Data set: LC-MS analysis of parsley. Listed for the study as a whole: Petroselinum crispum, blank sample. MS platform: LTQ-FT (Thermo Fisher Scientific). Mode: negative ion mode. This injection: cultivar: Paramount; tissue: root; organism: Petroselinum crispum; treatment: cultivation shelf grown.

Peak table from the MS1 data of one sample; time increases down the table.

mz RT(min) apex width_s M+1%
789.6386 12.40 2.5e4 15 -
804.2296 12.40 2.5e4 7 -
1105.4745 12.40 2.3e4 17 -
734.2241 12.40 2.0e4 7 -
711.1834 12.40 1.9e4 15 -
539.1830 12.40 1.8e4 17 -
685.0997 12.40 1.7e4 9 -
632.2038 12.40 1.7e4 11 -
368.5016 12.40 1.7e4 15 -
517.0810 12.40 1.6e4 9 -
269.0512 12.40 1.6e4 21 -
179.0553 12.40 1.5e4 11 -
325.1524 12.40 1.2e4 11 -
699.2201 12.43 6.9e4 11 29
650.1186 12.43 4.0e4 5 -
165.0400 12.43 3.6e4 15 -
637.1948 12.43 3.4e4 11 -
636.1993 12.43 3.1e4 7 -
690.9313 12.43 2.9e4 15 -
689.1906 12.43 2.8e4 7 -
1135.2840 12.43 2.7e4 7 -
1154.2904 12.43 2.3e4 5 -
917.2632 12.43 2.0e4 9 -
943.2563 12.43 1.9e4 13 -
1043.3100 12.43 1.7e4 9 -
223.0461 12.46 5.2e4 19 -
848.1650 12.46 4.3e4 13 41
566.1663 12.46 4.0e4 16 33
1245.4047 12.46 3.5e4 9 -
1097.3277 12.46 3.4e4 11 46
680.2198 12.46 3.0e4 19 29
1011.2436 12.46 2.4e4 19 -
861.2739 12.46 2.0e4 11 -
706.2420 12.46 1.8e4 14 -
1141.3675 12.46 1.5e4 9 -
549.1552 12.46 1.4e4 11 -
596.1680 12.46 1.3e4 6 -
272.0623 12.49 6.4e4 18 -
345.1039 12.49 3.6e4 21 -
694.1085 12.49 2.9e4 14 -
768.0613 12.49 2.1e4 19 -
690.9430 12.49 1.9e4 16 -
732.2532 12.49 1.8e4 12 -
1009.2272 12.49 1.6e4 14 -
702.0903 12.49 1.6e4 14 -
402.0892 12.49 1.5e4 12 -
1206.2620 12.49 1.4e4 8 -
1183.3884 12.52 7.2e4 14 45
1173.3821 12.52 5.4e4 10 53
566.1723 12.52 2.8e4 12 -
564.1423 12.52 2.6e4 12 -
567.1489 12.52 2.4e4 10 -
113.2333 12.52 2.2e4 12 -
1215.3943 12.52 1.7e4 8 -
566.1775 12.52 1.4e4 12 -
598.1477 12.52 1.3e4 12 -
711.2205 12.56 6.6e4 22 23
405.1080 12.56 3.0e4 12 -
227.0774 12.56 2.5e4 13 -
552.7637 12.56 1.5e4 11 -
731.2079 12.56 1.3e4 6 -
770.1611 12.60 5.1e4 16 -
375.1145 12.60 3.3e4 21 -
331.0882 12.60 3.2e4 12 -
780.1679 12.60 1.4e4 17 -
339.0741 12.66 7.3e4 11 12
509.1725 12.66 4.3e4 24 23
355.1053 12.66 3.8e4 13 -
327.1270 12.66 1.9e4 13 -
519.1792 12.66 1.8e4 11 -
338.0777 12.66 1.7e4 11 -
507.0720 12.70 4.1e4 11 -
353.0896 12.70 2.5e4 13 -
551.1834 12.74 2.3e4 12 25
309.0634 12.74 1.3e4 11 -
207.0506 12.77 2.1e4 56 8
376.1097 12.77 1.8e4 15 -
519.1567 12.77 1.7e4 11 -
606.0084 12.77 1.6e4 8 -
608.1084 12.77 1.3e4 6 -
728.2093 12.77 1.3e4 11 -
859.2805 12.81 6.8e4 8 -
517.1638 12.81 6.4e4 8 -
579.1784 12.81 6.2e4 8 16
716.2109 12.81 5.8e4 8 -
439.0859 12.81 5.3e4 10 -
565.1625 12.81 4.3e4 8 -
781.1874 12.81 3.7e4 8 -
650.1191 12.81 3.6e4 6 -
532.0559 12.81 1.9e4 6 -
773.2201 12.84 6.6e4 8 -
951.3056 12.84 5.4e4 6 42
1245.8897 12.84 4.4e4 6 -
719.2025 12.84 3.9e4 14 37
227.0771 12.84 3.3e4 68 -
639.1995 12.84 3.2e4 6 -
434.1154 12.84 1.9e4 12 -
789.6501 12.84 1.6e4 22 -
563.1471 12.84 1.6e4 15 -
1430.4576 12.88 6.6e4 10 55
